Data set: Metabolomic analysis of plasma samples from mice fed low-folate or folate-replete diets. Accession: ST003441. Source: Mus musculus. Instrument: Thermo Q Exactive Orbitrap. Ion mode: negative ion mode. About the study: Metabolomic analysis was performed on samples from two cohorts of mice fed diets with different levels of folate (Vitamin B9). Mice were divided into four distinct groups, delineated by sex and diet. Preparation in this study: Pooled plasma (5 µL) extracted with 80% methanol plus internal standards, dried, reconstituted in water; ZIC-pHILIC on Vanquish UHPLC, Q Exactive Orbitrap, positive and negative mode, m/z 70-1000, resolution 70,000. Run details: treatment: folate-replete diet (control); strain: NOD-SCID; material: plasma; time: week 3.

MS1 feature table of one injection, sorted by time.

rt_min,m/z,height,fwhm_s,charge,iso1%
1.95,149.134,1.9e5,5,-,-
1.95,167.038,1.6e5,9,-,-
1.95,568.329,1.5e5,20,-,-
1.95,209.095,1.3e5,9,-,-
1.95,327.255,1.3e5,9,-,-
1.95,493.315,9.9e4,17,-,-
1.95,447.289,9.7e4,20,-,-
1.96,468.250,4.0e5,24,-,-
1.96,578.312,3.7e5,21,1,42
1.96,224.130,3.5e5,9,-,-
1.96,149.010,3.2e5,8,-,-
1.96,325.239,2.2e5,9,-,-
1.96,125.001,2.0e5,18,-,-
1.96,369.157,1.8e5,8,-,-
1.96,127.898,1.2e5,22,-,-
1.96,897.610,9.9e4,12,-,-
1.96,285.208,8.6e4,5,-,-
1.98,904.575,2.7e5,20,-,-
1.98,179.092,2.3e5,9,-,-
1.98,930.589,2.1e5,15,-,-
1.98,177.093,2.1e5,9,-,-
1.98,874.619,2.0e5,10,-,-
1.98,554.349,1.6e5,14,-,-
1.98,603.315,1.5e5,18,-,-
1.98,201.150,1.3e5,7,-,-
1.98,333.208,1.3e5,12,-,-
1.98,250.195,8.5e4,8,-,-
2.00,183.103,2.6e5,17,-,-
2.00,281.177,2.2e5,8,-,-
2.00,245.049,2.1e5,8,-,-
2.00,214.182,1.9e5,8,-,-
2.00,507.253,1.2e5,13,-,-
2.00,722.489,7.9e4,23,-,-
2.02,345.208,2.7e5,14,-,-
2.02,413.240,2.5e5,9,-,-
2.02,256.192,2.2e5,8,-,-
2.02,465.283,2.1e5,22,-,-
2.02,203.129,1.9e5,9,-,-
2.02,457.266,1.6e5,10,-,-
2.02,147.118,1.6e5,5,-,-
2.02,401.267,1.5e5,13,-,-
2.02,381.205,1.4e5,24,-,-
2.02,162.116,1.2e5,12,-,-
2.02,723.499,1.2e5,22,-,-
2.02,277.145,1.1e5,20,-,-
2.04,311.224,3.4e5,9,-,-
2.04,125.900,2.5e5,10,-,-
2.04,287.198,2.4e5,7,-,-
2.04,370.156,1.3e5,6,-,-
2.04,236.106,9.9e4,100,-,-
2.04,292.128,9.7e4,8,-,-
2.04,248.974,8.2e4,8,-,-
2.04,816.580,6.9e4,6,-,-
2.06,163.077,3.0e5,8,-,-
2.06,341.282,2.1e5,12,-,-
2.06,158.119,2.0e5,6,-,-
2.06,170.119,1.7e5,17,-,-
2.06,321.193,1.6e5,9,-,-
2.06,148.953,8.3e4,8,-,-
2.06,361.204,6.9e4,8,-,-
2.08,583.258,3.9e5,12,1,43
2.08,309.208,3.1e5,8,-,-
2.08,187.089,2.6e5,9,-,-
2.08,225.150,2.2e5,9,-,-
2.08,379.142,1.7e5,9,-,-
2.08,102.056,1.2e5,12,-,-
2.08,145.124,1.1e5,9,-,-
2.08,225.008,9.3e4,5,-,-
2.08,832.577,6.7e4,6,-,-
2.08,613.395,6.4e4,14,-,-
2.10,187.098,2.3e5,10,-,-
2.10,528.295,1.6e5,21,-,-
2.10,154.100,1.5e5,6,-,-
2.10,229.145,1.4e5,18,-,-
2.10,263.202,1.2e5,8,-,-
2.10,243.174,1.2e5,7,-,-
2.10,213.077,9.0e4,19,-,-
2.12,415.198,2.5e5,9,-,-
2.12,207.067,1.7e5,6,-,-
2.12,305.144,1.4e5,6,-,-
2.12,347.155,1.3e5,9,-,-
2.12,297.208,1.3e5,8,-,-
2.12,94.069,1.2e5,7,-,-
2.12,222.081,1.2e5,5,-,-
2.12,209.130,8.5e4,8,-,-
2.14,186.114,3.4e5,7,-,-
2.14,242.120,2.0e5,8,-,-
2.14,250.055,1.7e5,6,-,-
2.14,142.100,1.7e5,6,-,-
2.14,425.232,1.4e5,15,-,-
2.14,169.088,1.3e5,23,-,-
2.14,344.209,1.1e5,7,-,-
2.14,673.486,1.0e5,14,-,-
2.14,106.041,9.1e4,14,-,-
2.14,130.932,8.5e4,5,-,-
2.14,466.309,6.2e4,13,-,-
2.16,285.208,3.6e5,6,-,-
2.16,153.020,3.6e5,10,-,-
2.16,173.119,3.0e5,7,-,-
2.16,245.140,2.1e5,7,-,-
2.16,295.157,2.0e5,9,-,-
2.16,295.192,1.6e5,9,-,-
2.16,405.266,1.5e5,14,-,-
2.16,201.114,1.4e5,17,-,-
2.16,184.962,9.6e4,135,-,-
2.18,145.087,3.2e5,5,-,-
2.18,249.186,3.1e5,6,-,-
2.18,179.035,2.9e5,6,-,-
2.18,263.150,2.9e5,6,-,-
2.18,127.077,2.8e5,7,-,-
2.18,238.109,2.7e5,233,-,-
2.18,303.128,2.4e5,6,-,-
2.18,216.125,2.3e5,3,-,-
2.18,377.271,2.2e5,7,-,-
2.18,246.114,2.1e5,6,-,-
2.18,271.192,1.8e5,5,-,-
2.18,196.098,1.7e5,6,-,-
2.18,188.039,1.5e5,6,-,-
2.18,212.130,1.3e5,5,-,-
2.18,307.193,1.3e5,10,-,-
2.18,170.029,1.1e5,8,-,-
2.18,325.203,1.0e5,5,-,-
2.18,181.088,9.8e4,19,-,-
2.18,271.156,7.6e4,9,-,-
2.18,489.323,7.4e4,8,-,-
2.18,197.119,7.4e4,13,-,-
2.18,246.208,7.2e4,8,-,-
2.18,285.127,6.4e4,5,-,-
2.18,125.097,5.2e4,13,-,-
2.20,207.013,4.1e5,12,-,-
2.20,258.172,4.0e5,6,-,-
2.20,269.176,3.5e5,5,-,-
2.20,267.124,3.5e5,3,-,-
2.20,321.139,3.1e5,6,-,-
2.20,175.098,2.9e5,5,-,-
2.20,443.157,2.9e5,3,-,-
2.20,267.161,2.8e5,8,-,-
2.20,142.070,2.2e5,5,-,-
2.20,241.085,2.1e5,7,-,-
2.20,380.258,1.9e5,7,-,-
2.20,99.009,1.9e5,5,-,-
2.20,491.339,1.8e5,6,-,-
2.20,273.171,1.6e5,7,-,-
2.20,189.114,1.6e5,7,-,-
2.20,243.124,1.5e5,5,-,-
2.20,376.227,1.5e5,7,-,-
2.20,299.187,1.4e5,10,-,-
2.20,153.092,1.4e5,13,-,-
2.20,149.061,1.4e5,6,-,-
2.20,154.088,1.3e5,12,-,-
2.20,185.082,1.2e5,32,-,-
2.20,199.098,1.2e5,19,-,-
2.20,311.187,1.2e5,5,-,-
2.20,315.182,1.1e5,3,-,-
2.20,219.124,1.1e5,5,-,-
2.20,171.067,1.1e5,12,-,-
2.20,244.156,1.1e5,9,-,-
2.20,215.093,1.1e5,5,-,-
2.20,227.130,1.1e5,27,-,-
2.20,285.171,9.5e4,16,-,-
2.20,166.052,9.4e4,25,-,-
2.20,297.172,9.3e4,6,-,-
2.20,184.099,8.6e4,6,-,-
2.20,347.164,8.5e4,6,-,-
2.20,217.109,8.1e4,6,-,-
2.20,211.098,8.0e4,10,-,-
2.20,223.109,7.8e4,7,-,-
2.20,505.318,7.5e4,6,-,-
2.20,96.288,4.8e4,36,-,-
2.21,298.167,3.1e5,5,-,-
2.21,236.093,2.9e5,10,-,-
2.21,182.046,2.0e5,13,-,-
2.21,429.178,1.8e5,5,-,-
2.21,277.112,1.6e5,6,-,-
2.21,400.198,1.5e5,5,-,-
2.21,347.136,9.4e4,5,-,-
2.21,410.196,5.8e4,7,-,-
2.21,750.552,4.9e4,21,-,-
2.23,243.161,3.3e5,12,-,-
2.23,767.548,7.1e4,5,-,-
2.25,321.148,2.9e5,9,-,-
2.25,295.131,2.5e5,14,1,24
2.25,125.900,1.9e5,12,-,-
2.25,202.109,1.7e5,19,-,-
2.25,163.040,1.4e5,13,-,-
2.25,328.123,8.7e4,8,-,-
2.25,310.130,5.0e4,14,-,-
2.27,220.147,1.2e5,236,-,-
2.27,164.072,7.2e4,18,-,-
2.27,816.582,4.8e4,19,-,-
2.27,763.518,4.5e4,11,-,-
2.27,98.510,4.4e4,12,-,-
2.27,764.528,4.3e4,38,-,-
2.27,93.845,3.3e4,41,-,-
2.27,216.071,3.2e4,15,-,-
2.29,216.110,7.1e4,14,-,-
2.29,105.056,6.4e4,21,-,-
2.29,860.545,5.9e4,15,-,-
2.29,208.065,4.0e4,9,-,-
2.31,248.974,9.5e4,210,-,-
2.31,242.050,9.3e4,14,-,-
2.31,897.609,4.0e4,44,-,-
2.33,275.104,4.2e4,33,-,-
2.33,762.554,3.4e4,7,-,-
2.35,116.929,1.3e5,88,-,-
2.35,232.024,9.2e4,15,-,-
2.35,143.916,5.3e4,19,-,-
2.35,199.062,3.7e4,12,-,-
2.35,128.072,3.3e4,8,-,-
2.35,203.093,3.3e4,60,-,-
2.37,125.900,1.7e5,6,-,-
2.37,243.088,4.4e4,15,-,-
2.37,145.051,3.3e4,39,-,-
2.39,203.003,7.2e4,9,-,-
2.39,129.052,3.6e4,9,-,-
2.41,146.025,1.3e5,18,-,-
2.41,96.009,3.5e4,198,-,-
2.41,199.135,3.3e4,16,-,-
2.43,130.088,7.5e4,35,-,-
2.43,249.136,4.3e4,16,-,-
2.45,93.035,2.8e5,18,-,-
2.45,125.900,1.5e5,7,-,-
2.45,199.007,1.4e5,15,-,-
2.45,196.011,6.4e4,12,-,-
2.45,213.187,4.5e4,44,-,-
2.47,173.991,1.5e5,9,-,-
2.47,79.957,1.1e5,12,-,-
2.47,98.398,4.1e4,7,-,-
2.49,137.025,2.5e5,13,-,-
2.49,136.017,9.1e4,12,-,-
2.49,188.003,4.6e4,12,-,-
2.51,149.001,1.7e5,12,-,-
2.51,239.141,1.5e5,389,-,-
2.51,227.998,9.1e4,13,-,-
2.51,125.061,6.9e4,28,-,-
2.53,151.040,2.6e5,29,-,-
2.53,224.023,1.0e5,29,-,-
2.53,92.984,8.9e4,29,-,-
2.53,126.056,4.2e4,35,-,-
2.53,173.003,3.9e4,8,-,-
2.53,161.002,3.6e4,8,-,-
2.55,74.991,1.6e5,14,-,-
2.55,167.083,4.9e4,16,-,-
2.57,171.013,1.9e5,15,-,-
2.57,92.022,9.5e4,12,-,-
2.57,93.001,6.4e4,11,-,-
2.57,94.982,5.0e4,12,-,-
2.59,180.034,7.4e4,19,-,-
2.59,130.931,5.2e4,112,-,-
2.59,141.056,3.9e4,61,-,-
2.59,147.045,3.7e4,25,-,-
2.61,165.056,2.3e5,21,-,-
2.61,95.025,3.2e4,189,-,-
2.63,98.398,5.7e4,11,-,-
2.63,212.003,4.7e4,8,-,-
2.63,750.551,3.5e4,36,-,-
2.63,220.066,3.5e4,27,-,-
2.63,722.518,3.2e4,11,-,-
2.64,187.062,1.1e5,32,-,-
2.64,219.172,4.2e4,57,-,-
2.64,205.109,3.8e4,33,-,-
2.66,202.018,1.5e5,11,-,-
2.66,128.085,3.6e4,12,-,-
2.68,253.018,1.6e5,12,-,-
2.68,241.120,1.3e5,41,-,-
2.68,269.103,4.5e4,51,-,-
2.68,410.196,3.4e4,48,-,-
2.68,402.103,3.4e4,17,-,-
2.70,248.006,5.1e4,12,-,-
2.70,159.086,4.5e4,28,-,-
2.72,98.025,1.4e5,30,-,-
2.72,181.992,8.3e4,12,-,-
2.72,148.041,4.2e4,12,-,-
2.74,74.025,9.6e4,31,-,-
2.76,143.035,1.9e5,35,-,-
2.76,194.906,1.7e5,160,-,-
2.76,366.033,1.0e5,17,-,-
2.76,169.834,7.0e4,47,-,-
2.76,173.987,6.6e4,9,-,-
2.76,167.837,5.9e4,44,-,-
2.76,273.065,5.0e4,20,-,-
2.76,203.083,4.5e4,17,-,-
2.76,139.004,4.2e4,9,-,-
2.78,112.041,1.1e5,35,-,-
2.82,171.832,3.7e4,40,-,-
2.84,209.046,6.3e4,25,-,-
2.84,98.398,5.0e4,14,-,-
2.86,156.031,3.5e5,33,1,8
2.86,143.072,1.1e5,71,-,-
2.88,147.067,3.8e4,29,-,-
2.90,188.987,2.7e5,8,-,-
2.90,178.966,4.3e4,6,-,-
2.90,376.038,3.8e4,15,-,-
2.92,194.050,5.7e4,18,-,-
2.94,199.062,3.4e4,58,-,-
2.94,215.998,3.2e4,8,-,-
2.96,188.093,1.5e5,25,-,-
2.96,133.087,6.6e4,31,-,-
2.96,233.104,6.5e4,41,-,-
2.96,126.039,3.6e4,15,-,-
2.96,419.012,3.2e4,8,-,-
2.98,429.178,5.5e4,12,-,-
2.98,277.060,4.6e4,15,-,-
2.98,400.199,3.3e4,15,-,-
3.00,98.949,8.5e4,7,-,-
3.00,249.089,5.7e4,20,-,-
3.00,100.946,3.4e4,6,-,-
3.00,120.997,3.2e4,132,-,-
3.02,156.067,1.1e5,30,-,-
3.02,134.061,6.7e4,18,-,-
3.02,337.040,5.1e4,15,-,-
3.02,328.123,4.5e4,14,-,-
3.02,263.104,3.4e4,25,-,-
3.04,121.041,1.3e5,11,-,-
3.04,244.029,1.2e5,12,-,-
3.04,241.084,9.0e4,15,-,-
3.04,121.077,4.0e4,34,-,-
3.06,201.114,1.3e5,26,-,-
3.06,273.092,3.7e4,31,-,-
3.06,294.136,3.4e4,13,-,-
3.08,188.036,1.0e5,17,-,-
3.08,144.046,9.3e4,20,-,-
3.08,301.112,8.9e4,26,-,-
3.08,168.031,6.2e4,12,-,-
3.10,149.028,4.9e4,12,-,-
3.10,133.992,4.3e4,7,-,-
3.10,251.114,3.9e4,27,-,-
3.12,319.141,7.8e4,33,-,-
3.12,342.114,4.9e4,39,-,-
3.12,189.077,3.4e4,45,-,-
3.14,245.094,3.7e5,19,1,16
3.14,164.900,7.2e4,10,-,-
3.14,279.124,4.8e4,33,-,-
3.14,198.069,4.5e4,15,-,-
3.14,99.045,4.5e4,87,-,-
3.14,218.094,3.2e4,19,-,-
3.16,138.020,1.4e5,19,-,-
3.16,162.903,1.0e5,11,-,-
3.16,156.997,5.5e4,10,-,-
3.16,130.066,4.8e4,12,-,-
3.18,321.148,1.3e5,21,1,17
3.20,263.060,1.5e5,18,-,-
3.20,124.041,4.0e4,35,-,-
3.22,151.052,2.3e5,12,-,-
3.22,253.145,1.6e5,44,-,-
3.22,98.398,4.6e4,32,-,-
3.22,241.182,3.6e4,19,-,-
3.22,419.059,3.4e4,14,-,-
3.24,169.051,4.9e4,22,-,-
3.26,259.046,1.0e5,17,-,-
3.28,114.936,3.3e5,97,-,-
3.30,176.039,3.2e5,22,1,7
3.30,188.072,6.0e4,17,-,-
3.30,260.151,5.0e4,31,-,-
3.30,186.078,4.4e4,30,-,-
3.32,195.034,4.1e4,24,-,-
3.34,229.039,1.0e5,13,-,-
3.34,113.036,6.9e4,14,-,-
3.34,367.162,4.8e4,37,-,-
3.34,152.987,3.4e4,10,-,-
3.36,124.992,3.7e5,4,-,-
3.36,99.009,1.5e5,19,-,-
3.36,204.982,7.9e4,11,-,-
3.36,131.035,5.8e4,28,-,-
3.38,101.025,1.3e5,17,-,-
3.42,227.104,2.7e5,28,-,-
3.42,174.056,4.6e4,14,-,-
3.42,188.003,3.6e4,7,-,-
3.44,214.120,1.2e5,22,-,-
3.46,144.067,1.7e5,28,-,-
3.46,281.140,6.9e4,44,-,-
3.46,277.120,5.4e4,35,-,-
3.46,298.957,3.8e4,10,-,-
3.48,376.017,1.1e5,14,1,16
3.48,169.000,4.5e4,17,-,-
3.48,188.057,3.2e4,26,-,-
3.50,96.960,7.1e4,11,-,-
3.50,145.051,6.7e4,42,-,-
3.50,261.088,5.0e4,26,-,-
3.52,401.158,6.8e4,38,-,-
3.54,158.119,1.5e5,22,-,-
3.56,183.067,3.8e5,13,1,12
3.56,125.025,1.1e5,18,-,-
3.56,176.987,1.1e5,13,-,-
3.56,387.070,5.1e4,24,-,-
3.56,237.092,4.5e4,37,-,-
3.56,102.056,3.7e4,63,-,-
3.56,104.072,3.3e4,14,-,-
3.58,231.078,6.5e4,19,-,-
3.58,343.163,5.6e4,32,-,-
3.58,284.090,4.8e4,19,-,-
3.60,139.077,7.3e4,17,-,-
3.62,193.062,7.2e4,18,-,-
3.62,282.984,4.1e4,13,-,-
3.64,111.020,4.2e5,16,1,4
3.64,180.034,1.7e5,18,-,-
3.64,138.033,3.8e4,16,-,-
3.66,227.068,5.6e4,18,-,-
3.66,143.083,4.0e4,20,-,-
3.66,213.013,3.8e4,23,-,-
